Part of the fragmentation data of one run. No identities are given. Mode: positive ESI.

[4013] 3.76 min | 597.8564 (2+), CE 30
m/z  RelativeIntensity
131.0704  5
133.0860  100
134.0891  5
137.0595  7
155.0704  9
177.1124  22
195.1227  9
199.0968  7
239.1498  8
243.1236  5
283.1756  6
287.1491  4
327.2002  4

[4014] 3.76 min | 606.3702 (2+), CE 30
m/z  RelativeIntensity
131.0705  8
133.0860  100
134.0897  4
137.0600  6
155.0704  8
175.0968  6
177.1124  26
195.1226  7
199.0964  6
239.1500  7
243.1224  6
283.1749  7
287.1492  6

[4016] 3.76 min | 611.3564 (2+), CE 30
m/z  RelativeIntensity
131.0704  7
133.0860  100
137.0599  9
155.0704  12
177.1123  19
195.1237  5
199.0970  5
239.1490  5
243.1224  5
287.1493  4

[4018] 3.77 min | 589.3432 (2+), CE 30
m/z  RelativeIntensity
131.0706  7
133.0860  100
134.0896  15
137.0601  7
155.0706  11
177.1124  17
178.1158  4
195.1230  5
199.0966  4
239.1495  5

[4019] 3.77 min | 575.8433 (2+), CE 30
m/z  RelativeIntensity
131.0702  8
133.0860  100
134.0891  6
137.0601  7
155.0704  10
175.0967  5
177.1122  22
195.1229  10
199.0968  6
239.1491  6
243.1238  5
283.1753  7

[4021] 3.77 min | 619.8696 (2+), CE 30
m/z  RelativeIntensity
131.0704  8
133.0860  100
134.0890  5
137.0599  7
155.0706  10
177.1123  22
195.1225  9
199.0962  5
239.1490  7
243.1220  5
283.1761  5

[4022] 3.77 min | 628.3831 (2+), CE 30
m/z  RelativeIntensity
131.0702  7
133.0860  100
137.0600  8
151.0967  5
155.0701  8
175.0972  5
177.1124  23
195.1231  9
199.0965  7
239.1491  8
243.1232  6
283.1746  6
287.1482  5
331.1744  4

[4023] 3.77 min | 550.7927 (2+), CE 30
m/z  RelativeIntensity
133.0610  9
136.0757  20
155.0813  9
183.1493  15
213.0870  15
217.1337  13
230.1136  100
235.1443  14
245.1285  8
252.1344  9
263.1393  8
337.2237  41
365.2187  23
609.3386  6

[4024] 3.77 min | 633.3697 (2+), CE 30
m/z  RelativeIntensity
133.0861  100
134.0896  5
137.0597  9
155.0703  11
175.0963  5
177.1124  21
195.1224  5
199.0962  6
239.1485  5
243.1227  5
331.1743  4

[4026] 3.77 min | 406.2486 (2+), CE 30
m/z  RelativeIntensity
87.0441  12
89.0597  100
102.0675  23
124.0807  12
133.0860  55
146.0938  4
177.1122  9

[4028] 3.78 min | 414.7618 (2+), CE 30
m/z  RelativeIntensity
87.0441  10
89.0597  100
102.0676  15
124.0807  13
133.0860  64
155.0990  6
177.1121  15

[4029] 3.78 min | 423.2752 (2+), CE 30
m/z  RelativeIntensity
89.0597  100
102.0676  18
124.0807  13
133.0860  80
146.0936  6
155.0990  9
177.1121  27

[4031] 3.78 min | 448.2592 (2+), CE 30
m/z  RelativeIntensity
99.0441  37
100.0523  8
111.0441  22
113.0598  8
122.0650  24
125.0601  6
129.0548  10
131.0703  12
133.0860  100
144.0785  15
155.0703  18
166.0909  7
175.0959  6
177.1121  17

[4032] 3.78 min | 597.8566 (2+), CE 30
m/z  RelativeIntensity
131.0705  5
133.0860  100
134.0895  5
137.0599  5
155.0699  9
177.1122  23
195.1228  6
199.0961  5
239.1489  7
283.1751  6

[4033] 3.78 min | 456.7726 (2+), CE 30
m/z  RelativeIntensity
99.0441  32
102.0681  4
111.0441  18
113.0600  6
122.0650  17
129.0543  11
131.0703  10
133.0859  100
144.0778  12
155.0704  17
166.0912  7
173.0810  5
175.0968  6
177.1122  19

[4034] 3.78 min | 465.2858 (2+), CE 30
m/z  RelativeIntensity
99.0441  21
111.0441  18
122.0650  10
129.0546  9
131.0703  11
133.0860  100
134.0894  5
144.0783  8
155.0706  19
166.0909  8
173.0811  7
175.0967  8
177.1123  27
217.1076  5

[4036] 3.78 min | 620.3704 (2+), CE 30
m/z  RelativeIntensity
131.0705  7
133.0860  100
134.0897  6
137.0594  7
155.0700  7
177.1124  23
195.1225  7
199.0964  4
239.1496  7
283.1750  5

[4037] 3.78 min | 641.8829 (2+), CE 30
m/z  RelativeIntensity
134.0896  15
137.0598  33
151.0971  11
155.0703  35
175.0964  22
177.1122  100
195.1227  30
199.0967  25
221.1382  9
239.1489  24
243.1224  18
283.1764  21
287.1494  18
327.2015  14

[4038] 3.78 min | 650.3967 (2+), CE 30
m/z  RelativeIntensity
137.0595  25
155.0708  27
175.0962  18
177.1122  100
195.1224  28
199.0973  18
221.1386  14
239.1498  31
243.1235  21
283.1759  26
287.1481  18
327.2022  17
331.1765  16
371.2274  12

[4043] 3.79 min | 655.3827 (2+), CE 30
m/z  RelativeIntensity
137.0599  47
151.0969  19
155.0705  59
157.0865  12
175.0975  23
177.1123  100
195.1227  20
199.0970  33
239.1494  23
243.1235  19
283.1754  17
287.1497  19
331.1758  18
375.2014  14

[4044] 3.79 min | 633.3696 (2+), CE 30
m/z  RelativeIntensity
133.0860  100
134.0894  12
137.0598  8
155.0706  7
177.1121  20
239.1492  4

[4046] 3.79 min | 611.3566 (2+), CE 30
m/z  RelativeIntensity
131.0704  10
133.0860  100
134.0892  15
137.0600  8
155.0705  7
177.1121  19
195.1234  5

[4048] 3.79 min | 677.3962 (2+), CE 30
m/z  RelativeIntensity
155.0705  50
157.0866  12
175.0965  17
177.1123  100
195.1232  21
199.0965  23
226.9327  14
239.1488  19
243.1233  22
283.1740  12
287.1490  18
331.1744  17
375.2023  12
419.2286  12

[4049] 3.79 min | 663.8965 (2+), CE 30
m/z  RelativeIntensity
155.0705  41
175.0964  22
177.1122  100
195.1227  24
199.0963  25
221.1388  10
239.1486  32
243.1229  20
283.1744  25
287.1489  22
302.1489  28
327.2012  16
331.1738  19
419.2270  11

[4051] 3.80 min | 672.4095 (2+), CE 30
m/z  RelativeIntensity
155.0703  44
157.0856  15
175.0970  25
177.1122  100
195.1232  27
199.0973  19
221.1378  15
239.1489  37
243.1233  20
283.1748  27
287.1488  19
327.2014  20
331.1761  17
371.2273  13

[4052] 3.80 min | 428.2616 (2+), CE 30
m/z  RelativeIntensity
90.0632  5
102.0676  42
124.0807  24
131.0708  4
133.0860  100
134.0894  4
146.0937  6
155.0990  5
177.1121  19

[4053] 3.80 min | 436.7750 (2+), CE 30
m/z  RelativeIntensity
102.0675  28
124.0807  19
131.0708  6
133.0860  100
134.0896  4
146.0937  6
155.0991  9
177.1122  25

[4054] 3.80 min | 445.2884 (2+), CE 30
m/z  RelativeIntensity
102.0676  22
124.0807  16
131.0703  5
133.0860  100
134.0893  4
146.0939  7
155.0991  12
177.1123  32
221.1385  6

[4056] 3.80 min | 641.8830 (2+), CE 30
m/z  RelativeIntensity
134.0896  25
137.0593  31
151.0969  14
155.0704  46
175.0958  23
177.1122  100
195.1233  26
199.0966  22
221.1389  15
239.1489  41
243.1229  15
283.1741  32
327.2020  15
331.1748  14

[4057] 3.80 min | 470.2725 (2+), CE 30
m/z  RelativeIntensity
99.0442  31
100.0523  10
102.0676  7
111.0442  21
113.0597  8
122.0651  21
129.0547  7
131.0704  9
133.0860  100
144.0782  13
155.0704  15
166.0912  8
173.0811  6
177.1124  19

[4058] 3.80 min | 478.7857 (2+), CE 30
m/z  RelativeIntensity
111.0441  19
113.0600  5
117.0913  4
122.0650  9
129.0548  8
131.0707  11
133.0860  100
137.0604  4
144.0779  9
155.0700  15
166.0916  7
175.0970  5
177.1124  25
199.0962  5

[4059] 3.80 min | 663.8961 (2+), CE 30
m/z  RelativeIntensity
151.0969  18
155.0708  34
157.0864  10
175.0969  22
177.1122  100
195.1220  26
199.0967  22
221.1386  13
239.1488  37
243.1232  11
283.1756  27
287.1485  14
327.2023  15
331.1748  11

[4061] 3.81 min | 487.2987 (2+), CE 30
m/z  RelativeIntensity
111.0442  15
122.0651  9
129.0552  7
131.0704  10
133.0860  100
134.0896  5
144.0782  9
155.0704  14
166.0912  9
173.0811  6
175.0962  7
177.1122  28
199.0966  5
219.1230  5

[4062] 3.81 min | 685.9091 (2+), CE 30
m/z  RelativeIntensity
151.0968  11
155.0704  39
175.0969  20
177.1123  100
195.1227  26
199.0970  19
221.1388  15
239.1493  25
243.1236  14
283.1764  23
287.1493  20
327.2018  12
331.1740  15
375.2020  11

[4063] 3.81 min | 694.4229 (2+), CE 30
m/z  RelativeIntensity
151.0972  11
155.0701  32
175.0969  20
177.1122  100
195.1235  19
199.0967  20
221.1390  12
239.1484  28
243.1232  14
283.1748  22
287.1483  18
327.2021  11
331.1754  12
371.2255  14

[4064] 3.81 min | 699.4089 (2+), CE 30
m/z  RelativeIntensity
151.0973  11
155.0703  53
175.0963  21
177.1124  100
195.1222  21
199.0967  21
239.1490  19
243.1235  20
283.1757  15
287.1490  15
331.1751  15
375.2008  12
419.2272  11
463.2556  11

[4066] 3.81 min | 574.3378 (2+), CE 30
m/z  RelativeIntensity
131.0703  7
133.0860  100
137.0600  9
151.0967  6
155.0705  13
175.0965  5
177.1122  18
195.1234  7
199.0965  4
215.1396  8
239.1495  5
243.1232  4

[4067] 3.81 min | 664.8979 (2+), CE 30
m/z  RelativeIntensity
151.0966  10
155.0698  23
157.0864  11
175.0968  18
177.1123  100
178.1154  11
195.1219  27
199.0969  17
221.1381  13
239.1486  27
243.1227  15
283.1744  19
287.1492  14
327.2018  13

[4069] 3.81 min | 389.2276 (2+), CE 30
m/z  RelativeIntensity
83.0493  9
87.0441  55
89.0597  100
99.0441  22
100.0519  8
111.0441  16
122.0651  24
129.0544  7
131.0702  5
133.0860  51
144.0780  16
155.0704  13
166.0913  10
177.1124  10

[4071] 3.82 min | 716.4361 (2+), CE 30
m/z  RelativeIntensity
155.0706  30
175.0965  25
177.1123  100
195.1230  20
199.0969  18
221.1378  15
239.1489  30
243.1221  15
283.1751  31
287.1497  21
327.2021  17
331.1741  16
375.2020  17
419.2294  12

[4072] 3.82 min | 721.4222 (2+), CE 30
m/z  RelativeIntensity
155.0704  43
175.0968  21
177.1123  100
195.1227  18
199.0959  14
221.1390  11
239.1490  15
243.1236  17
283.1763  20
287.1481  19
331.1737  10
375.2017  18
419.2276  16
463.2532  10

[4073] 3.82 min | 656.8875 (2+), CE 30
m/z  RelativeIntensity
137.0603  32
151.0970  13
155.0703  35
175.0967  15
177.1123  100
178.1156  24
195.1222  22
199.0977  11
226.9245  16
239.1492  21
243.1240  13
283.1763  14
288.1534  12
360.1902  34

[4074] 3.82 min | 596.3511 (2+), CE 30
m/z  RelativeIntensity
131.0704  11
133.0860  100
134.0899  5
137.0602  9
151.0970  4
155.0704  14
175.0967  5
177.1122  19
195.1231  7
199.0966  5
239.1490  5
243.1229  5

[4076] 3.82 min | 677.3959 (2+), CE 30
m/z  RelativeIntensity
151.0968  17
155.0698  34
157.0867  11
175.0972  18
177.1124  100
178.1154  15
195.1235  21
199.0960  19
221.1383  13
239.1502  14
243.1226  17
283.1747  15
287.1463  9
327.2023  9

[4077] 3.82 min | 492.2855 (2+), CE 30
m/z  RelativeIntensity
111.0443  19
113.0598  6
122.0651  16
125.0598  5
129.0548  7
131.0701  8
133.0860  100
137.0600  4
144.0781  12
155.0706  17
166.0912  6
173.0805  5
175.0970  4
177.1120  20

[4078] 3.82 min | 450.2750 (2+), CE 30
m/z  RelativeIntensity
102.0676  42
124.0807  23
131.0705  4
133.0860  100
146.0937  6
155.0991  6
177.1121  20

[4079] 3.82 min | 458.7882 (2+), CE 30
m/z  RelativeIntensity
102.0676  24
124.0807  15
131.0706  6
133.0860  100
134.0892  4
146.0934  6
155.0991  8
177.1122  24

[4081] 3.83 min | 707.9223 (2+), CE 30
m/z  RelativeIntensity
151.0966  12
155.0705  34
175.0965  21
177.1122  100
195.1230  17
199.0969  14
221.1383  12
239.1484  24
243.1232  18
283.1745  23
287.1503  14
327.2016  13
375.1998  11
419.2272  11

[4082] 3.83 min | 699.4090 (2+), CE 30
m/z  RelativeIntensity
155.0705  36
157.0868  8
175.0967  23
177.1123  100
178.1157  19
195.1228  18
199.0964  18
221.1379  8
239.1483  20
243.1223  15
283.1749  16
287.1497  14
331.1760  7
419.2290  7

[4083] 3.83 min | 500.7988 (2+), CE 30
m/z  RelativeIntensity
111.0441  19
113.0596  6
117.0913  4
122.0650  11
125.0603  4
129.0552  7
131.0702  11
133.0860  100
137.0601  4
144.0780  9
155.0703  12
166.0910  6
175.0966  6
177.1121  24

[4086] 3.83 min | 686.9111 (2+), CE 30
m/z  RelativeIntensity
151.0967  12
155.0703  28
157.0858  10
175.0971  20
177.1124  100
178.1160  15
195.1231  30
199.0968  13
221.1378  13
239.1491  32
243.1234  11
283.1761  19
287.1502  10
327.1996  13

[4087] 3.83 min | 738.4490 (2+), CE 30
m/z  RelativeIntensity
155.0705  37
157.0858  14
175.0967  24
177.1122  100
195.1228  24
199.0963  21
221.1385  20
239.1487  27
243.1227  16
283.1749  27
287.1490  17
327.2015  19
331.1756  14
371.2272  15

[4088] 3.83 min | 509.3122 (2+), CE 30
m/z  RelativeIntensity
111.0441  15
113.0598  6
122.0652  9
125.0600  5
129.0548  6
131.0707  8
133.0860  100
134.0899  5
144.0781  7
155.0703  17
175.0975  7
177.1121  33
188.1047  6
219.1226  4

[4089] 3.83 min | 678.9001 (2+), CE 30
m/z  RelativeIntensity
153.0555  8
155.0706  36
157.0862  10
175.0967  21
177.1123  100
178.1154  19
195.1231  22
199.0971  14
239.1492  21
243.1222  11
283.1774  15
287.1507  10
327.2015  8
331.1761  9

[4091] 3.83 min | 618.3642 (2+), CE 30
m/z  RelativeIntensity
131.0704  8
133.0860  100
134.0896  4
137.0598  8
155.0705  13
177.1120  19
195.1229  5
199.0970  6
239.1484  5
243.1244  4

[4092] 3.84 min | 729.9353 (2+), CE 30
m/z  RelativeIntensity
155.0704  34
175.0961  15
177.1124  100
195.1223  18
199.0969  12
221.1384  11
239.1491  23
243.1234  11
283.1745  23
287.1497  13
327.2012  17
331.1737  11
371.2283  11
419.2287  11

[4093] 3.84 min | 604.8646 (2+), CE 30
m/z  RelativeIntensity
131.0707  7
133.0860  100
137.0596  8
151.0971  7
155.0704  11
175.0970  5
177.1124  21
195.1226  11
199.0973  6
221.1380  4
229.1542  6
239.1491  7
283.1747  7

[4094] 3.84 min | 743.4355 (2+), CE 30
m/z  RelativeIntensity
151.0968  15
153.0551  13
155.0702  50
175.0962  20
177.1123  100
195.1230  15
199.0962  16
239.1491  12
243.1225  14
283.1750  12
287.1496  15
331.1757  16
375.2020  15
419.2270  11

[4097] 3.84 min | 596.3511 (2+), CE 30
m/z  RelativeIntensity
131.0701  8
133.0860  100
134.0899  5
137.0600  6
155.0706  11
175.0972  4
177.1120  20
195.1226  5
199.0970  4

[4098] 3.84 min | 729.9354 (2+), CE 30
m/z  RelativeIntensity
155.0704  38
175.0967  25
177.1123  100
178.1163  10
195.1228  20
199.0968  14
221.1386  10
239.1475  22
243.1234  15
283.1761  26
287.1497  12
327.2014  17
371.2273  12
419.2253  10

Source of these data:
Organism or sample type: Lacticaseibacillus casei
Instrument: Thermo Orbitrap Exploris 120
Sample: method: positive ion mode, reversed phase; medium: MRS; treatment: hydrogen peroxide oxidative stress; dose: 1.5 mM; material: bacterial cells; time: 2 hours; genotype: wild type
Study: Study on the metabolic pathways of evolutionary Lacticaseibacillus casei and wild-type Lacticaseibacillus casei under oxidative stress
